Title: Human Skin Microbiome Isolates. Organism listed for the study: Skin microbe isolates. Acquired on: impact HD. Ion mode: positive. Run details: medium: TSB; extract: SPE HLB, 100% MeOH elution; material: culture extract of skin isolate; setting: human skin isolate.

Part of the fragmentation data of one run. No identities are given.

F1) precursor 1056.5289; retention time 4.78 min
>25%:
86.0629 120.0526 166.0633 223.0895 294.1313 304.0847 417.1732
5-25%:
121.0565 129.0744 150.9819 167.0653 177.0795 185.1073 200.1170 286.0707 295.1343 305.0876 376.1718 389.1773 407.2194 418.1768 504.2448 516.2477 517.2479 519.2509 590.2913 632.3411 645.2929 646.2897 689.3616 703.3846 716.3297 829.4181 830.4157 925.4951 996.5263

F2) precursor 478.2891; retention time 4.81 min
>25%:
337.2632 338.2668
5-25%:
109.0711 306.2676
<5%:
81.0350 83.0510 84.0477 93.0382 95.0531 97.0693 98.9514 105.0388 107.0554 119.0557 120.0533 121.0726 123.0886 129.0749 133.0749 135.0896 137.1075 147.0920 148.9877 154.9863 161.1101 163.1243 172.9981 175.1226 189.1422 216.0440 245.2100 263.2203 307.2711 339.2712 473.1911 475.3152

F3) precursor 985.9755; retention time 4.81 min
>25%:
120.0521 344.0800 362.0916 481.1694 509.1665 608.2377
5-25%:
86.0635 129.0754 158.0684 159.0670 160.0188 186.0672 203.0470 219.1326 229.0475 235.0889 247.0572 263.0869 279.1584 285.1424 288.1054 326.0697 345.0832 346.0793 361.1783 363.0937 432.2154 482.1728 510.1708 511.1685 609.2414 650.3560 721.3939 793.3218 794.3176 906.4004

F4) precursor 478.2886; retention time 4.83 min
>25%:
306.2660 337.2628 338.2675
5-25%:
81.0366 95.0539 98.9534 109.0712 121.0734 154.9859 263.2191 307.2700 339.2701
<5%:
69.0329 83.0509 86.0633 93.0384 97.0698 107.0568 120.0522 123.0895 129.0775 130.9727 133.0747 135.0896 136.0461 137.1062 147.0928 149.1073 161.1070 163.1247 171.0559 172.9962 175.1201 216.0460 255.2198 475.3230

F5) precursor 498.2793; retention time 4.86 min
>25%:
313.2617 314.2650
5-25%:
98.9522 154.9862 172.9996 326.2566
<5%:
71.0491 81.0356 85.0671 88.0067 95.0543 106.0203 109.0716 123.0889 129.0757 205.0203 239.2197 257.2333 280.2488 281.2565 315.2686 327.2597 393.2338 457.2232

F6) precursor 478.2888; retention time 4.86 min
>25%:
337.2622 338.2672
5-25%:
95.0531 98.9534 109.0719 255.2178 306.2673 307.2672
<5%:
81.0359 93.0382 105.0398 107.0540 110.0404 116.0406 117.0407 121.0717 127.0597 129.0780 137.1069 147.0941 148.9878 149.1081 154.9887 155.0567 163.1228 171.0536 172.0851 172.9993 175.1267 184.0504 256.2177 263.1177 263.2231 308.2797 369.1841 476.2597

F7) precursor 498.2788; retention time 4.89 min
>25%:
313.2618
5-25%:
88.0071 95.0537 98.9539 106.0189 127.0589 148.9861 154.9854 172.9977 239.2184 314.2638 326.2563 327.2619
<5%:
70.0324 71.0511 85.0688 109.0705 120.0530 121.0545 129.0752 130.9725 136.0481 136.9086 155.0554 167.0013 174.0009 259.0139 280.2465 315.2663 335.1435 393.2367

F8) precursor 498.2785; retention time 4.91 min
>25%:
313.2617 314.2655
5-25%:
88.0064 98.9526 154.9859 172.9955 184.0513 239.2201 326.2571
<5%:
85.0698 86.0267 86.0633 95.0523 97.0702 106.0188 109.0711 110.0404 115.0576 116.9665 120.0536 123.0889 124.9751 127.0589 130.0341 130.9764 143.0557 148.9868 166.9994 185.0561 242.0269 257.2372 280.2465 281.2486 315.2692 327.2623 393.2291

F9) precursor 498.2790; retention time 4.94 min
>25%:
184.0512 313.2621
5-25%:
86.0625 88.0068 98.9543 154.9858 172.9987 239.2179 314.2659 326.2552 327.2622
<5%:
85.0693 86.0264 95.0538 106.0175 120.0536 124.9723 129.0729 130.9731 148.9849 151.1241 183.0933 185.0529 280.2449 315.2691 431.2078

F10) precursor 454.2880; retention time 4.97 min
>25%:
313.2620 314.2634
5-25%:
71.0502 98.9514 129.0732 148.9893 282.2664
<5%:
70.0304 84.0478 109.0710 110.0382 120.0531 143.0553 149.1086 154.9889 167.0000 216.0444 223.0321 235.1116 283.2717 315.2733 359.1735

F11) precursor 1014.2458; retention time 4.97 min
>25%:
120.0527 229.0459 344.0804 362.0921 481.1693 509.1674 510.1703 608.2369 793.3220
5-25%:
86.0625 104.0227 121.0546 129.0750 159.0689 160.0194 186.0659 203.0473 214.0965 219.1292 247.0587 285.1424 288.1039 299.1593 326.0742 345.0860 361.1769 363.0972 364.0919 387.1880 482.1726 511.1693 562.2357 609.2393 610.2363 794.3296 906.4132

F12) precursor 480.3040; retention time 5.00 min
>25%:
339.2791 340.2815
5-25%:
86.0624 95.0536 121.0739 308.2839 313.2637
<5%:
70.0290 71.0492 81.0340 83.0517 84.0473 97.0333 97.0687 98.9529 107.0539 109.0706 111.0517 120.0524 123.0895 125.0701 129.0737 135.0908 139.0863 148.9890 149.1064 167.0608 171.0526 247.2236 265.2368 339.2354 341.2821 403.1977 478.2443 478.3375

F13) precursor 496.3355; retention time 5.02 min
>25%:
184.0516
5-25%:
86.0640 104.0759 124.9729 185.0563 313.2636 496.3339
<5%:
70.0281 88.0056 105.0025 105.0812 109.0697 120.0530 129.0777 148.9866 154.9864 166.0362 167.0029 186.0568 187.0873 211.0611 223.0343 258.0947 314.2664 373.1794 419.1752 420.1806 437.1832 438.1886 439.1457 475.1954 478.3264 479.3280 493.2045 493.2779 494.3164

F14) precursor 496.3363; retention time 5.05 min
>25%:
104.0765 184.0519
5-25%:
105.0028 124.9726 185.0545 496.3354
<5%:
70.0283 84.0467 86.0648 105.0796 106.0066 120.0515 126.9941 129.0751 155.0565 195.0609 211.0604 258.0949 313.2610 373.1782 374.1758 439.1509 440.1536 475.2013 478.2120 478.3197 479.3264

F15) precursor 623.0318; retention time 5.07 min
>25%:
393.9628 477.9846 540.0037 558.0142 623.0302
5-25%:
287.9335 289.9304 290.9148 331.9424 333.9395 351.9507 353.9472 373.9550 395.9576 413.9695 415.9658 455.9831 457.9775 475.9890 541.0070
<5%:
245.9205 269.9236 291.9254 309.9402 311.9365 329.9465

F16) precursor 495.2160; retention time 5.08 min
>25%:
105.0028 184.0519 495.2171
5-25%:
104.0769 211.0588 313.2655 373.1752 439.1507 478.2103
<5%:
77.0031 106.0059 120.0519 124.9718 129.0759 130.9745 138.9943 143.0594 166.9984 195.0628 196.0717 212.0701 229.1372 374.1800 401.1598 422.1490 440.1559 475.1997 478.3308 479.2188 493.2795

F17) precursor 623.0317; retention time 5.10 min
>25%:
477.9848 540.0035 558.0151 623.0310
5-25%:
289.9294 290.9142 331.9433 351.9497 393.9628 413.9699 415.9653 455.9825 457.9773 475.9889 541.0051
<5%:
125.9638 269.9226 287.9337 291.9256 311.9362 329.9475 333.9382 349.9549 353.9466 373.9562 391.9671 395.9590 478.9799 559.0193

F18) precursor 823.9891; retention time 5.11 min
>25%:
120.0524 394.1354 422.1312 535.2200 823.9867
5-25%:
86.0627 121.0551 129.0754 157.0740 189.1013 229.1010 233.1486 242.1691 257.1815 275.0571 288.1784 342.1913 370.2724 395.1385 423.1341 424.1296 469.3495 529.3663 536.2217 556.3730 556.8713 598.3869 612.9172 648.3072 657.4664 711.4812 712.4851 729.4266 763.3369 770.5519 810.5432

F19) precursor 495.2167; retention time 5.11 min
>25%:
105.0029 495.2173
5-25%:
106.0067 129.0749 136.0512 155.0576 184.0521 195.0618 211.0587 373.1799 439.1490 440.1543 478.2073
<5%:
70.0308 104.0788 127.0603 130.9743 133.0755 148.9852 172.9977 235.0898 259.0729 319.1269 374.1880 419.1689 475.2061 476.2052 493.2151 493.3046

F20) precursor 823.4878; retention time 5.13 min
>25%:
120.0523 394.1351 422.1310 535.2194 823.4862
5-25%:
86.0631 121.0567 129.0751 189.1029 229.1012 242.1705 257.1824 275.0558 288.1784 342.1914 370.2715 395.1404 423.1350 424.1327 455.2820 469.3398 529.3669 536.2231 537.2199 556.3742 612.9172 648.3082 657.4645 679.8901 680.3953 711.4788 712.4831 770.5564 810.5474
<5%:
582.4330 598.3920

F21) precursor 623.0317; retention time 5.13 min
>25%:
477.9850 540.0036 558.0148 623.0309
5-25%:
289.9304 331.9435 351.9492 393.9635 413.9698 415.9663 455.9826 457.9790 475.9888 541.0061
<5%:
125.9638 269.9222 287.9349 290.9135 291.9265 311.9372 329.9470 333.9394 353.9458 373.9560 395.9579 478.9838

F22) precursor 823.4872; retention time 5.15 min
>25%:
120.0525 394.1363 422.1315 535.2205 823.4860
5-25%:
86.0633 121.0556 129.0753 189.1022 229.1010 242.1694 257.1841 275.0556 288.1797 342.1920 370.2725 395.1382 423.1332 424.1320 455.2796 469.3470 529.3688 536.2236 537.2233 556.3738 556.8750 582.4324 648.3063 657.4673 680.3953 711.4771 712.4821 729.9297 770.5500 810.5483
<5%:
715.4252

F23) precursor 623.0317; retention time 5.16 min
>25%:
477.9853 540.0036 558.0158 623.0312
5-25%:
289.9300 291.9252 331.9431 351.9501 353.9467 373.9558 393.9640 413.9698 415.9659 455.9832 457.9791 475.9899 541.0061
<5%:
125.9637 269.9221 287.9343 290.9140 311.9348 329.9479 333.9388 395.9585 559.0163

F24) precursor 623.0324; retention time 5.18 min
>25%:
477.9851 540.0034 558.0154 623.0320
5-25%:
269.9231 289.9298 331.9433 333.9389 351.9507 393.9630 413.9699 415.9651 455.9819 457.9766 475.9891 541.0058
<5%:
125.9640 245.9218 287.9343 290.9145 291.9246 309.9399 311.9351 329.9503 352.9326 353.9450 373.9552 395.9579 478.9825

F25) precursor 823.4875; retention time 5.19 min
>25%:
120.0526 394.1347 422.1327 423.1346 535.2206 823.4872
5-25%:
86.0627 121.0557 129.0745 189.1025 229.1012 242.1707 257.1812 275.0555 288.1799 342.1935 370.2732 395.1405 424.1309 455.2810 469.3485 529.3696 536.2245 556.3696 556.8752 582.4379 598.3956 612.9134 613.4184 648.3045 657.4665 711.4820 712.4816 729.4290 770.5551 810.5474

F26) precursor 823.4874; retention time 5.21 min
>25%:
120.0521 422.1313 535.2188 823.4855
5-25%:
86.0624 121.0559 129.0753 189.1026 199.1596 229.1008 242.1713 257.1802 275.0545 288.1786 342.1920 370.2765 394.1346 395.1380 423.1382 424.1294 499.8319 529.3676 536.2236 537.2186 556.3715 556.8759 582.4423 648.3085 657.4587 695.5168 711.4838 712.4787 715.9185 763.3421 770.5492 810.5436

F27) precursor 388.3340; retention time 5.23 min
>25%:
132.0749 283.2491
5-25%:
88.0435 114.0611 150.0873 284.2542 388.3321
<5%:
70.0299 87.0097 109.0725 133.0779 148.9841 269.2325 285.2662

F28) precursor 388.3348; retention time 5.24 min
>25%:
132.0748 283.2496
5-25%:
114.0622 130.9729 133.0782 150.0869 284.2511 388.3305
<5%:
70.0309 88.0437 104.0198 148.9870 285.2545

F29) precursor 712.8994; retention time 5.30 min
>25%:
86.0633 201.1039 229.1018 231.0623 302.1045 417.1380
5-25%:
104.0247 129.0758 147.0882 159.0696 161.0683 176.0156 187.1210 189.0663 199.1601 202.1063 203.0651 227.1541 232.0648 233.0588 247.0583 258.0916 266.1324 274.1071 275.1951 284.1473 286.1274 287.1313 300.1417 303.1049 318.0976 399.1289 418.1398 422.2728 530.2272 546.8193

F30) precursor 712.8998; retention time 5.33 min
>25%:
86.0632 129.0750 201.1044 231.0623 286.1245 302.1052 399.1263 417.1373
5-25%:
143.0561 159.0668 173.1039 176.0143 187.0505 187.1216 189.0679 199.1590 203.0659 215.1198 227.1572 229.1012 247.0584 258.0940 274.1065 284.1473 300.1490 303.1047 342.1943 367.2256 385.1974 418.1382 422.2657 433.1399 530.2260 531.2308 546.8210 550.3681
